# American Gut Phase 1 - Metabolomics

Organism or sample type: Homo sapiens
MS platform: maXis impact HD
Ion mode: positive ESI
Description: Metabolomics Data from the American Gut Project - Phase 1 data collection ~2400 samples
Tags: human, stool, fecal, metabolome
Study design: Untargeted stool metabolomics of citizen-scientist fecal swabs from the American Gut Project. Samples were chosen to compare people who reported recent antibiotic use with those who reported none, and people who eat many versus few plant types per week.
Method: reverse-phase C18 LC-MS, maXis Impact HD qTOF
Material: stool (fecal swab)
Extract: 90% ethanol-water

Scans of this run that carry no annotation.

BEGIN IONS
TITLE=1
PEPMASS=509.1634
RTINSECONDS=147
509.166 100
239.084 14
198.076 10
401.175 7
133.099 5
269.045 5
418.177 5
129.106 5
139.982 5
489.215 5
507.186 5
132.072 5
289.116 4
151.029 4
326.107 4
430.188 4
493.141 4
407.981 4
426.084 4
230.111 4
248.180 4
252.002 4
507.306 4
144.063 4
208.101 4
446.172 4
97.028 4
421.154 3
END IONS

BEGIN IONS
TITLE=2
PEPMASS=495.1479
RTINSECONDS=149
495.147 100
375.198 12
193.039 9
493.180 8
387.114 7
175.148 5
259.097 5
244.114 5
256.048 5
348.723 5
151.081 4
319.220 4
215.055 4
479.205 4
244.086 4
257.166 4
365.089 4
142.047 4
370.039 4
415.205 4
179.034 3
323.128 3
376.209 3
406.107 3
367.120 3
451.086 3
167.004 3
333.037 3
END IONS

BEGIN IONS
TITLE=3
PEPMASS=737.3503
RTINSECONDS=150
143.071 100
221.108 30
203.094 24
155.071 17
441.194 16
307.030 15
527.108 13
253.095 13
325.083 12
252.087 12
279.144 12
337.093 12
491.191 12
143.043 11
161.078 10
179.093 10
271.932 10
386.107 10
580.188 10
186.082 9
735.131 9
237.130 9
380.077 9
383.123 9
421.515 9
515.138 9
587.811 9
598.178 9
END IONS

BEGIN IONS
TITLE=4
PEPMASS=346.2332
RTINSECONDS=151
327.200 100
133.085 43
89.060 43
328.204 28
177.111 17
329.205 5
344.227 5
283.175 4
221.138 4
239.148 4
183.078 3
90.064 3
END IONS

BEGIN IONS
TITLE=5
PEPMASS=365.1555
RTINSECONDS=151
363.162 100
365.155 75
305.154 9
END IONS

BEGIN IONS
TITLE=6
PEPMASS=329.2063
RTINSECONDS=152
133.086 100
327.201 93
89.060 90
177.111 34
134.090 9
239.148 8
283.175 7
90.064 7
221.139 5
178.115 5
329.206 4
END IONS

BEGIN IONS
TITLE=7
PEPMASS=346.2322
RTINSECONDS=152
327.200 100
133.086 46
89.061 42
328.204 25
177.111 18
344.226 6
221.139 5
329.206 4
134.089 4
283.175 4
183.077 3
END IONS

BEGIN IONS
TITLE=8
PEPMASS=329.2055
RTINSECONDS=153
133.086 100
89.061 97
327.201 87
177.111 36
283.173 10
134.089 8
221.137 8
239.149 8
178.115 6
90.064 6
107.070 5
329.206 4
195.122 3
END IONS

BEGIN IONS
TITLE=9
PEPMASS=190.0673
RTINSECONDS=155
190.066 100
161.064 35
126.047 22
139.051 18
148.057 15
170.050 12
146.040 12
116.964 8
119.002 7
127.955 7
165.977 7
144.972 6
159.030 6
137.985 5
END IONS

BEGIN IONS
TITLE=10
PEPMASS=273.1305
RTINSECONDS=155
273.129 100
200.829 11
118.920 6
148.060 6
156.008 6
232.092 6
109.050 6
131.001 6
220.026 6
231.046 5
269.860 5
116.071 5
226.108 5
97.989 5
157.008 5
215.055 5
END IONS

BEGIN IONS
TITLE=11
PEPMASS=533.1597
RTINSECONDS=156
437.239 100
533.159 26
438.245 22
207.053 13
233.070 12
277.095 12
251.082 12
531.225 11
401.002 9
482.115 9
517.201 9
403.049 8
531.207 8
177.114 8
292.090 8
494.140 8
245.118 7
451.224 7
244.043 7
344.156 7
520.616 7
146.105 6
344.097 6
310.088 6
453.195 6
343.115 6
398.026 6
531.264 6
END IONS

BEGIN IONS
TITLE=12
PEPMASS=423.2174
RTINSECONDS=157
423.218 100
421.174 31
421.213 12
406.174 11
224.096 10
136.039 9
375.218 9
122.955 9
375.089 9
421.082 9
214.051 8
325.167 8
363.067 8
288.120 8
210.121 7
130.093 7
187.974 7
166.008 7
289.100 7
339.229 7
316.113 7
292.035 6
314.922 6
220.043 6
278.043 6
182.088 6
274.066 5
386.166 5
END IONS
